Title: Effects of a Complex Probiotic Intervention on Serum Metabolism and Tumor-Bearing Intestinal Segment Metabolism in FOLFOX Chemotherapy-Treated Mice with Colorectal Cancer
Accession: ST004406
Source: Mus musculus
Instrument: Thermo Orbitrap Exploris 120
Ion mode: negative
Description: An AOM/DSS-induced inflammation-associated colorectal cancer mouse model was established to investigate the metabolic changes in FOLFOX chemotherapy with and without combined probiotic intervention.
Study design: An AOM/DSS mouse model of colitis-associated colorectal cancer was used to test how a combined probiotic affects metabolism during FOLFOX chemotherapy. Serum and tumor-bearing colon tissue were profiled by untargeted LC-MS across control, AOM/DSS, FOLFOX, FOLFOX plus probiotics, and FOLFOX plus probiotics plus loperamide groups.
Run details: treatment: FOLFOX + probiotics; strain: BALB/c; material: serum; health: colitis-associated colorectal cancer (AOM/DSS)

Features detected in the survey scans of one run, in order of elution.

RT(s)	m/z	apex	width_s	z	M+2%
7	366.880	2.4e4	8	-	-
10	281.239	2.9e4	4	-	-
10	592.755	2.7e4	8	-	-
11	248.972	2.2e5	3	-	-
12	431.735	1.9e6	4	-	-
13	337.203	1.3e6	3	-	-
14	337.037	1.1e6	3	-	-
14	213.148	9.9e5	8	-	-
14	495.311	1.4e6	3	-	-
14	73.029	1.1e6	32	-	-
14	250.143	4.9e5	4	-	-
15	206.996	1.9e6	3	-	-
15	249.006	1.9e6	3	-	-
15	79.955	1.5e6	3	-	-
15	497.327	1.4e6	3	-	-
16	1042.816	1.1e6	3	-	-
16	497.291	5.9e5	3	-	-
16	305.067	1.6e6	3	-	-
16	192.980	1.4e6	2	-	-
16	247.027	8.4e5	3	-	-
16	308.136	6.6e5	3	-	-
17	203.996	1.6e6	5	-	-
18	213.185	1.7e6	3	-	-
18	84.951	1.5e6	4	-	-
20	845.559	1.6e6	3	-	-
20	1042.831	1.9e6	4	-	-
20	1068.849	1.8e6	4	1	-
20	981.796	1.3e6	3	1	-
20	408.200	1.0e6	3	-	-
21	334.081	1.5e6	4	-	-
21	983.810	1.5e6	4	1	-
21	957.797	1.3e6	4	1	-
21	345.206	1.3e6	3	-	-
21	365.266	1.1e6	3	-	-
21	1092.848	9.1e5	3	-	-
21	412.208	8.9e5	3	-	-
21	601.447	8.2e5	5	-	-
21	431.299	8.2e5	4	-	-
21	1114.833	7.9e5	3	-	-
22	625.444	1.8e6	3	-	-
